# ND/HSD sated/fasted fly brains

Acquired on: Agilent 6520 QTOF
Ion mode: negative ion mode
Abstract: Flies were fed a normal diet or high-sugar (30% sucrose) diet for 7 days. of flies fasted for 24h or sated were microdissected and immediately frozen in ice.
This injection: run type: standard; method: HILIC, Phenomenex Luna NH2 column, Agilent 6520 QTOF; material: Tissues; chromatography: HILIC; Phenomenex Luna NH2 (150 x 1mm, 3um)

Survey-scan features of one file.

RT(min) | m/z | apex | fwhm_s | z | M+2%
15.73 | 249.027 | 8.8e2 | 14 | - | -
15.75 | 253.018 | 5.6e2 | 20 | - | -
15.78 | 287.912 | 1.1e3 | 13 | - | -
15.80 | 274.880 | 1.2e3 | 32 | - | -
15.80 | 137.936 | 7.7e2 | 13 | - | -
15.80 | 337.894 | 7.0e2 | 11 | - | -
15.80 | 140.937 | 5.8e2 | 63 | - | -
15.82 | 366.885 | 1.4e3 | 17 | - | -
15.82 | 325.014 | 9.6e2 | 8 | - | -
15.83 | 312.899 | 8.4e2 | 23 | - | -
15.83 | 289.907 | 7.5e2 | 12 | - | -
15.83 | 270.926 | 6.9e2 | 19 | - | -
15.87 | 247.042 | 1.2e3 | 16 | - | -
15.87 | 335.900 | 7.5e2 | 24 | - | -
15.87 | 152.935 | 5.9e2 | 8 | - | -
15.88 | 311.899 | 6.1e2 | 12 | - | -
15.90 | 738.018 | 1.3e3 | 15 | - | -
15.90 | 736.034 | 1.1e3 | 14 | - | -
15.90 | 665.102 | 1.0e3 | 9 | - | -
15.90 | 208.067 | 6.1e2 | 19 | - | -
15.92 | 408.011 | 1.3e3 | 13 | - | -
15.92 | 426.019 | 1.2e3 | 15 | - | -
15.93 | 662.600 | 1.4e3 | 9 | - | -
15.93 | 272.954 | 8.6e2 | 12 | - | -
15.93 | 740.041 | 7.7e2 | 11 | 1 | -
15.93 | 576.029 | 7.6e2 | 16 | - | -
15.95 | 756.022 | 1.3e3 | 14 | - | -
15.95 | 720.060 | 8.0e2 | 14 | - | -
15.95 | 346.056 | 7.8e2 | 11 | - | -
15.95 | 599.992 | 7.2e2 | 13 | - | -
15.95 | 914.035 | 5.9e2 | 17 | - | -
15.95 | 724.060 | 5.9e2 | 14 | - | -
15.97 | 352.853 | 7.2e2 | 5 | - | -
15.97 | 700.051 | 6.2e2 | 12 | - | -
15.97 | 778.007 | 5.7e2 | 15 | - | -
15.98 | 723.039 | 8.4e2 | 12 | - | -
15.98 | 212.921 | 6.9e2 | 8 | - | -
16.02 | 283.264 | 8.3e2 | 50 | - | -
16.05 | 209.934 | 6.9e2 | 31 | - | -
16.07 | 365.888 | 9.7e2 | 21 | - | -
16.07 | 249.032 | 7.7e2 | 5 | - | -
16.08 | 247.041 | 1.2e3 | 21 | - | -
16.12 | 196.906 | 1.0e3 | 38 | - | -
16.12 | 290.903 | 5.5e2 | 13 | - | -
16.13 | 152.931 | 6.8e2 | 30 | - | -
16.13 | 346.877 | 5.7e2 | 10 | - | -
16.15 | 268.901 | 9.2e2 | 16 | - | -
16.15 | 152.933 | 8.5e2 | 9 | - | -
16.15 | 198.958 | 6.2e2 | 6 | - | -
16.17 | 173.076 | 6.8e2 | 73 | - | -
16.17 | 186.974 | 6.2e2 | 33 | - | -
16.17 | 208.072 | 5.9e2 | 9 | - | -
16.18 | 150.937 | 1.1e3 | 78 | - | -
16.18 | 325.018 | 9.7e2 | 45 | - | -
16.18 | 984.003 | 6.7e2 | 30 | - | -
16.20 | 94.981 | 7.5e2 | 20 | - | -
16.22 | 272.880 | 5.5e2 | 20 | - | -
16.23 | 270.883 | 1.1e3 | 12 | - | -
16.25 | 196.903 | 1.1e3 | 15 | - | -
16.25 | 335.898 | 8.4e2 | 10 | - | -
16.27 | 700.055 | 1.0e3 | 12 | - | -
16.27 | 176.045 | 7.1e2 | 9 | - | -
16.28 | 152.930 | 6.7e2 | 17 | - | -
16.30 | 194.940 | 7.5e2 | 10 | - | -
16.32 | 220.888 | 8.6e2 | 17 | - | -
16.33 | 430.834 | 6.8e2 | 16 | - | -
16.33 | 249.034 | 5.8e2 | 9 | - | -
16.35 | 396.862 | 1.4e3 | 14 | - | -
16.37 | 352.858 | 1.3e3 | 8 | - | -
16.38 | 188.902 | 8.5e2 | 63 | - | -
16.40 | 290.904 | 6.7e2 | 8 | - | -
16.40 | 248.871 | 5.4e2 | 16 | - | -
16.42 | 257.926 | 6.6e2 | 19 | - | -
16.43 | 335.902 | 9.2e2 | 38 | - | -
16.45 | 578.005 | 8.4e2 | 4 | - | -
16.47 | 270.893 | 8.5e2 | 9 | - | -
16.47 | 983.986 | 6.1e2 | 11 | - | -
16.50 | 337.899 | 7.7e2 | 35 | - | -
16.52 | 196.906 | 1.1e3 | 13 | - | -
16.52 | 691.975 | 8.4e2 | 44 | - | -
16.52 | 249.020 | 6.6e2 | 10 | - | -
16.53 | 143.105 | 7.2e2 | 8 | - | -
16.53 | 220.884 | 6.7e2 | 9 | - | -
16.53 | 176.047 | 6.5e2 | 18 | - | -
16.55 | 192.901 | 1.0e3 | 10 | - | -
16.55 | 247.039 | 8.9e2 | 8 | - | -
16.57 | 196.903 | 1.3e3 | 14 | - | -
16.57 | 412.821 | 8.8e2 | 33 | - | -
16.58 | 956.974 | 1.1e3 | 79 | - | -
16.58 | 325.020 | 7.8e2 | 17 | - | -
16.60 | 371.867 | 6.7e2 | 13 | - | -
16.60 | 120.038 | 6.6e2 | 13 | - | -
16.62 | 398.859 | 6.2e2 | 12 | - | -
16.63 | 235.921 | 8.0e2 | 7 | - | -
16.65 | 249.026 | 7.3e2 | 7 | - | -
16.65 | 257.924 | 7.2e2 | 20 | - | -
16.65 | 204.910 | 5.6e2 | 16 | - | -
16.67 | 270.882 | 1.0e3 | 8 | - | -
16.68 | 346.876 | 8.3e2 | 11 | - | -
16.70 | 335.905 | 9.2e2 | 9 | - | -
16.70 | 412.828 | 7.4e2 | 9 | - | -
16.70 | 440.873 | 6.0e2 | 23 | - | -
16.72 | 141.016 | 8.3e2 | 8 | - | -
16.77 | 194.902 | 6.9e2 | 18 | - | -
16.77 | 283.264 | 6.9e2 | 38 | - | -
16.77 | 807.987 | 5.5e2 | 13 | - | -
16.78 | 249.027 | 5.5e2 | 9 | - | -
16.82 | 338.896 | 7.5e2 | 41 | - | -
16.82 | 248.871 | 5.5e2 | 28 | - | -
16.85 | 171.142 | 6.1e2 | 14 | - | -
16.87 | 325.016 | 5.5e2 | 30 | - | -
16.88 | 346.881 | 6.0e2 | 5 | - | -
16.90 | 414.877 | 7.1e2 | 12 | - | -
16.90 | 440.868 | 7.0e2 | 14 | - | -
16.92 | 270.888 | 1.4e3 | 16 | - | -
16.92 | 283.267 | 8.2e2 | 8 | - | -
16.93 | 174.058 | 5.9e2 | 32 | - | -
16.95 | 311.901 | 1.2e3 | 45 | - | -
16.95 | 289.909 | 8.6e2 | 50 | - | -
16.95 | 98.952 | 5.9e2 | 35 | - | -
16.97 | 121.030 | 1.4e3 | 39 | - | -
16.97 | 442.866 | 1.3e3 | 120 | - | -
16.97 | 255.233 | 1.2e3 | 61 | - | -
16.97 | 365.888 | 1.2e3 | 52 | - | -
16.97 | 268.901 | 8.2e2 | 64 | - | -
16.98 | 138.940 | 1.4e3 | 94 | - | -
16.98 | 444.863 | 9.1e2 | 32 | - | -
16.98 | 212.917 | 6.3e2 | 12 | - | -
16.98 | 380.904 | 5.8e2 | 22 | - | -
16.98 | 173.077 | 5.7e2 | 8 | - | -
16.98 | 115.077 | 5.5e2 | 9 | - | -
17.00 | 152.932 | 7.9e2 | 21 | - | -
17.00 | 259.919 | 6.7e2 | 32 | - | -
17.00 | 353.859 | 5.9e2 | 31 | - | -
17.02 | 176.046 | 7.7e2 | 33 | - | -
17.02 | 247.042 | 7.3e2 | 19 | - | -
17.07 | 456.829 | 6.8e2 | 19 | - | -
17.12 | 535.807 | 5.4e2 | 20 | - | -
17.15 | 984.003 | 7.5e2 | 11 | - | -
17.17 | 1000.924 | 1.3e3 | 125 | - | -
17.17 | 372.866 | 8.0e2 | 75 | - | -
17.18 | 289.908 | 1.2e3 | 28 | - | -
17.23 | 143.108 | 7.6e2 | 46 | - | -
17.23 | 354.855 | 6.9e2 | 23 | - | -
17.23 | 173.077 | 5.9e2 | 22 | - | -
17.25 | 312.901 | 1.4e3 | 83 | - | -
17.25 | 194.937 | 1.2e3 | 65 | - | -
17.25 | 141.017 | 9.4e2 | 14 | - | -
17.25 | 171.138 | 9.1e2 | 19 | - | -
17.25 | 152.934 | 8.7e2 | 9 | - | -
17.25 | 165.021 | 8.4e2 | 26 | - | -
17.25 | 137.936 | 5.9e2 | 8 | - | -
17.28 | 176.044 | 7.4e2 | 47 | - | -
17.28 | 290.905 | 7.1e2 | 32 | - | -
17.28 | 94.981 | 6.4e2 | 21 | - | -
17.33 | 272.881 | 6.2e2 | 34 | - | -
17.35 | 335.901 | 1.3e3 | 46 | - | -
17.35 | 338.894 | 8.0e2 | 10 | - | -
17.35 | 208.070 | 6.5e2 | 52 | - | -
17.35 | 259.922 | 5.9e2 | 8 | - | -
17.35 | 120.039 | 5.6e2 | 14 | - | -
17.37 | 257.925 | 8.8e2 | 37 | - | -
17.38 | 365.888 | 9.2e2 | 63 | - | -
17.40 | 371.868 | 7.8e2 | 73 | - | -
17.40 | 235.921 | 5.9e2 | 11 | - | -
17.42 | 143.108 | 7.8e2 | 40 | - | -
17.43 | 337.898 | 1.2e3 | 48 | - | -
17.43 | 283.267 | 7.6e2 | 14 | - | -
17.43 | 444.862 | 7.6e2 | 37 | - | -
17.43 | 152.930 | 7.4e2 | 15 | - | -
17.43 | 141.017 | 5.9e2 | 34 | - | -
17.45 | 311.903 | 9.9e2 | 32 | - | -
17.47 | 412.824 | 1.1e3 | 56 | - | -
17.48 | 552.813 | 5.5e2 | 11 | - | -
17.55 | 194.936 | 8.2e2 | 5 | - | -
17.57 | 208.066 | 5.8e2 | 19 | - | -
17.58 | 290.906 | 7.8e2 | 48 | - | -
17.65 | 996.012 | 1.4e3 | 61 | - | -
17.65 | 691.974 | 1.2e3 | 20 | - | -
17.65 | 259.920 | 7.9e2 | 11 | - | -
17.67 | 535.809 | 6.5e2 | 19 | - | -
17.68 | 257.926 | 9.2e2 | 10 | - | -
17.68 | 473.843 | 8.0e2 | 29 | - | -
17.72 | 260.918 | 5.4e2 | 31 | - | -
17.77 | 59.015 | 7.5e2 | 27 | - | -
17.77 | 807.987 | 7.4e2 | 23 | - | -
17.77 | 353.860 | 6.2e2 | 28 | - | -
17.78 | 293.888 | 1.5e3 | 15 | - | -
17.78 | 120.039 | 7.6e2 | 16 | - | -
17.78 | 141.016 | 6.3e2 | 51 | - | -
17.80 | 578.813 | 7.5e2 | 25 | - | -
17.83 | 287.909 | 1.5e3 | 9 | - | -
17.83 | 412.820 | 1.2e3 | 6 | - | -
17.85 | 176.044 | 7.0e2 | 32 | - | -
17.85 | 171.137 | 6.0e2 | 29 | - | -
17.90 | 209.934 | 8.6e2 | 20 | - | -
17.92 | 311.904 | 1.0e3 | 12 | - | -
17.92 | 519.848 | 6.4e2 | 5 | - | -
17.93 | 416.270 | 5.5e2 | 20 | - | -
17.95 | 208.070 | 6.1e2 | 13 | - | -
17.95 | 198.955 | 6.0e2 | 35 | - | -
17.97 | 371.865 | 6.7e2 | 16 | - | -
17.97 | 367.885 | 5.7e2 | 7 | - | -
18.00 | 283.262 | 7.3e2 | 18 | - | -
18.02 | 880.023 | 1.5e3 | 87 | - | -
18.02 | 412.823 | 1.5e3 | 17 | - | -
18.02 | 270.886 | 7.8e2 | 22 | - | -
18.02 | 435.085 | 6.9e2 | 28 | - | -
18.02 | 533.812 | 6.7e2 | 16 | - | -
18.03 | 439.872 | 6.5e2 | 38 | - | -
18.07 | 380.905 | 5.7e2 | 21 | - | -
18.08 | 194.934 | 8.4e2 | 8 | - | -
18.08 | 260.918 | 6.8e2 | 32 | - | -
18.12 | 500.836 | 6.6e2 | 9 | - | -
18.20 | 354.853 | 6.1e2 | 11 | - | -
18.22 | 335.904 | 1.5e3 | 16 | - | -
18.22 | 311.904 | 1.2e3 | 31 | - | -
18.23 | 354.859 | 7.0e2 | 6 | - | -
18.23 | 612.782 | 5.6e2 | 16 | - | -
18.25 | 209.935 | 8.1e2 | 43 | - | -
18.27 | 289.911 | 6.7e2 | 20 | - | -
18.27 | 550.767 | 5.6e2 | 16 | - | -
18.28 | 577.820 | 7.1e2 | 7 | - | -
18.28 | 638.783 | 7.0e2 | 14 | - | -
18.30 | 255.231 | 9.6e2 | 15 | - | -
18.30 | 318.888 | 6.6e2 | 36 | - | -
18.32 | 255.234 | 1.2e3 | 38 | - | -
18.32 | 596.807 | 5.5e2 | 9 | - | -
18.33 | 416.875 | 7.2e2 | 9 | - | -
18.33 | 517.847 | 6.6e2 | 17 | - | -
18.37 | 553.820 | 8.1e2 | 29 | - | -
18.37 | 458.829 | 7.8e2 | 20 | - | -
18.38 | 594.777 | 1.1e3 | 24 | - | -
18.38 | 171.138 | 8.6e2 | 12 | - | -
18.38 | 413.824 | 7.0e2 | 19 | - | -
18.40 | 176.046 | 6.7e2 | 18 | - | -
18.43 | 371.869 | 7.8e2 | 30 | - | -
18.45 | 259.920 | 1.1e3 | 25 | - | -
18.45 | 283.267 | 6.2e2 | 14 | - | -
18.48 | 294.891 | 1.3e3 | 11 | - | -
18.52 | 415.875 | 7.8e2 | 30 | - | -
18.53 | 152.931 | 7.3e2 | 17 | - | -
18.55 | 186.973 | 5.6e2 | 35 | - | -
18.57 | 330.912 | 7.6e2 | 12 | - | -
18.58 | 1041.040 | 1.1e3 | 187 | - | -
18.58 | 550.769 | 7.1e2 | 23 | - | -
18.58 | 265.146 | 6.2e2 | 7 | - | -
18.58 | 807.993 | 5.4e2 | 11 | - | -
18.58 | 137.937 | 5.4e2 | 42 | - | -
18.62 | 318.890 | 9.1e2 | 14 | - | -
18.63 | 196.905 | 1.0e3 | 25 | - | -
18.63 | 691.976 | 8.6e2 | 45 | - | -
18.63 | 280.093 | 8.2e2 | 7 | - | -
18.65 | 214.913 | 1.3e3 | 15 | - | -
18.65 | 289.910 | 5.9e2 | 27 | - | -
18.65 | 580.810 | 5.7e2 | 24 | - | -
18.67 | 176.046 | 8.5e2 | 25 | - | -
18.67 | 365.887 | 6.0e2 | 7 | - | -
18.68 | 458.829 | 1.3e3 | 22 | 1 | -
18.68 | 490.801 | 1.2e3 | 34 | 1 | -
18.68 | 595.779 | 8.9e2 | 36 | - | -
18.68 | 259.921 | 8.7e2 | 16 | - | -
18.68 | 672.753 | 7.1e2 | 25 | - | -
18.68 | 786.757 | 6.6e2 | 17 | - | -
18.68 | 431.837 | 6.2e2 | 12 | - | -
18.70 | 311.903 | 1.1e3 | 10 | - | -
18.70 | 455.834 | 1.1e3 | 30 | - | -
18.70 | 500.843 | 1.1e3 | 20 | - | -
18.70 | 287.914 | 9.2e2 | 14 | - | -
18.70 | 682.787 | 5.8e2 | 29 | - | -
18.70 | 478.837 | 5.6e2 | 25 | - | -
18.72 | 596.792 | 8.2e2 | 17 | - | -
18.72 | 630.789 | 6.3e2 | 28 | 1 | -
18.72 | 283.262 | 5.7e2 | 7 | - | -
18.73 | 656.789 | 1.3e3 | 13 | - | -
18.73 | 613.786 | 6.5e2 | 15 | - | -
18.73 | 501.837 | 6.3e2 | 13 | - | -
18.73 | 655.785 | 6.3e2 | 32 | - | -
18.73 | 614.785 | 6.0e2 | 10 | - | -
18.73 | 516.796 | 5.6e2 | 13 | - | -
18.75 | 579.815 | 1.3e3 | 24 | - | -
18.75 | 413.823 | 1.1e3 | 18 | - | -
18.75 | 416.873 | 1.0e3 | 19 | - | -
18.75 | 366.986 | 9.9e2 | 13 | - | -
18.75 | 502.995 | 6.4e2 | 7 | - | -
18.75 | 432.838 | 5.5e2 | 5 | - | -
18.77 | 164.012 | 1.4e3 | 8 | - | -
18.77 | 157.120 | 1.1e3 | 8 | - | -
18.77 | 520.846 | 8.0e2 | 16 | - | -
18.77 | 333.021 | 7.7e2 | 7 | - | -
18.77 | 353.859 | 7.6e2 | 45 | - | -
18.77 | 441.870 | 7.2e2 | 25 | - | -
18.78 | 577.817 | 1.4e3 | 17 | - | -
18.78 | 533.812 | 1.3e3 | 37 | - | -
18.78 | 500.837 | 1.3e3 | 25 | - | -
18.78 | 517.849 | 1.3e3 | 17 | - | -
18.78 | 638.784 | 1.2e3 | 19 | 1 | -
18.78 | 415.874 | 1.0e3 | 17 | - | -
18.78 | 560.804 | 6.9e2 | 10 | - | -
18.78 | 159.115 | 5.9e2 | 9 | - | -
18.78 | 637.786 | 5.8e2 | 23 | - | -
18.78 | 760.766 | 5.7e2 | 39 | - | -
18.80 | 477.840 | 9.3e2 | 19 | - | -
18.80 | 499.841 | 7.0e2 | 9 | - | -
18.80 | 198.956 | 6.1e2 | 14 | - | -
18.82 | 656.792 | 1.3e3 | 10 | 1 | -
18.82 | 372.863 | 7.9e2 | 9 | - | -
18.82 | 655.796 | 6.6e2 | 11 | - | -
18.82 | 516.804 | 5.8e2 | 9 | - | -
18.83 | 156.946 | 1.5e3 | 21 | - | -
18.83 | 380.904 | 9.0e2 | 25 | - | -
18.83 | 354.856 | 7.8e2 | 32 | - | -
18.83 | 537.805 | 7.1e2 | 21 | - | -
18.83 | 208.068 | 6.4e2 | 10 | - | -
18.83 | 734.765 | 5.6e2 | 31 | 1 | 67
18.83 | 152.931 | 5.4e2 | 8 | - | -
18.85 | 365.987 | 8.8e2 | 8 | - | -
18.85 | 143.108 | 6.7e2 | 23 | - | -
18.87 | 612.786 | 1.2e3 | 31 | - | -
18.87 | 554.816 | 7.3e2 | 6 | - | -
18.88 | 353.855 | 1.1e3 | 10 | - | -
18.88 | 439.875 | 8.7e2 | 28 | - | -
18.88 | 343.000 | 6.4e2 | 6 | - | -
18.88 | 416.269 | 6.1e2 | 37 | - | -
18.90 | 294.891 | 1.3e3 | 24 | - | -
18.90 | 141.016 | 6.2e2 | 18 | - | -
18.90 | 138.940 | 5.8e2 | 4 | - | -
18.92 | 270.888 | 7.9e2 | 13 | - | -
18.95 | 257.937 | 1.2e3 | 5 | - | -
18.95 | 517.859 | 7.0e2 | 10 | - | -
18.95 | 317.987 | 6.3e2 | 4 | - | -
18.97 | 255.243 | 8.4e2 | 5 | - | -
18.98 | 74.033 | 9.0e2 | 5 | - | -
18.98 | 1030.012 | 8.3e2 | 84 | - | -
18.98 | 691.978 | 8.3e2 | 39 | - | -
18.98 | 187.109 | 7.2e2 | 7 | - | -
18.98 | 393.957 | 5.9e2 | 6 | - | -
19.00 | 358.895 | 5.6e2 | 9 | - | -
19.02 | 260.930 | 5.5e2 | 12 | - | -
19.03 | 240.019 | 1.5e3 | 6 | - | -
19.03 | 73.042 | 1.3e3 | 9 | - | -
19.03 | 338.910 | 9.3e2 | 7 | - | -
19.03 | 152.946 | 5.9e2 | 11 | - | -
19.03 | 176.944 | 5.5e2 | 5 | - | -
19.05 | 150.950 | 8.6e2 | 6 | - | -
19.05 | 136.038 | 7.4e2 | 10 | - | -
19.05 | 426.927 | 7.0e2 | 9 | - | -
19.05 | 588.965 | 7.0e2 | 10 | - | -
19.05 | 436.963 | 6.7e2 | 8 | - | -
19.05 | 138.949 | 6.6e2 | 11 | - | -
19.05 | 98.965 | 6.5e2 | 8 | - | -
19.05 | 274.039 | 6.0e2 | 5 | - | -
19.07 | 74.037 | 1.1e3 | 6 | - | -
19.07 | 396.964 | 1.0e3 | 10 | - | -
19.07 | 317.997 | 1.0e3 | 7 | - | -
19.07 | 194.953 | 1.0e3 | 6 | - | -
19.07 | 112.951 | 1.0e3 | 5 | - | -
19.07 | 159.025 | 7.1e2 | 7 | - | -
19.08 | 116.975 | 1.2e3 | 7 | - | -
19.08 | 272.893 | 6.9e2 | 11 | - | -
19.08 | 176.063 | 5.9e2 | 6 | - | -
19.10 | 153.002 | 7.7e2 | 15 | - | -
19.12 | 464.934 | 1.1e3 | 9 | - | -
19.12 | 417.960 | 6.8e2 | 11 | - | -
19.13 | 418.952 | 1.3e3 | 13 | - | -
19.13 | 496.927 | 1.1e3 | 13 | 1 | -
19.13 | 391.965 | 7.0e2 | 10 | - | -
19.13 | 574.909 | 6.3e2 | 14 | - | -
19.15 | 480.971 | 1.3e3 | 11 | - | -
19.15 | 488.953 | 1.3e3 | 13 | - | -
19.15 | 502.950 | 1.3e3 | 10 | - | -
19.15 | 394.926 | 1.2e3 | 11 | - | -
19.15 | 463.950 | 9.9e2 | 12 | - | -
19.15 | 468.992 | 9.7e2 | 6 | - | -
19.15 | 352.967 | 7.6e2 | 4 | - | -
19.15 | 332.997 | 6.6e2 | 5 | - | -
19.17 | 410.969 | 1.5e3 | 6 | - | -
19.17 | 483.025 | 1.1e3 | 7 | - | -
19.17 | 466.942 | 8.2e2 | 24 | - | -
19.17 | 442.986 | 8.1e2 | 6 | - | -
19.17 | 393.940 | 5.8e2 | 6 | - | -
19.18 | 484.955 | 1.3e3 | 8 | - | -
19.18 | 156.949 | 1.2e3 | 6 | - | -
19.18 | 351.009 | 9.9e2 | 10 | - | -
19.18 | 571.049 | 9.3e2 | 7 | - | -
19.18 | 508.928 | 8.1e2 | 10 | - | -
19.18 | 396.957 | 7.3e2 | 6 | - | -
19.18 | 558.938 | 6.9e2 | 7 | - | -
19.18 | 564.053 | 6.8e2 | 10 | - | -
19.18 | 433.044 | 6.6e2 | 8 | - | -
19.20 | 421.003 | 1.3e3 | 10 | - | -
19.20 | 440.972 | 1.3e3 | 6 | - | -
19.20 | 405.941 | 1.1e3 | 6 | - | -
19.20 | 421.970 | 1.1e3 | 8 | - | -
19.20 | 571.039 | 1.0e3 | 8 | - | -
19.20 | 581.120 | 9.9e2 | 8 | - | -
19.20 | 387.959 | 9.2e2 | 7 | - | -
19.20 | 354.960 | 9.1e2 | 8 | - | -
19.20 | 555.085 | 8.6e2 | 7 | - | -
19.20 | 194.998 | 8.6e2 | 7 | - | -
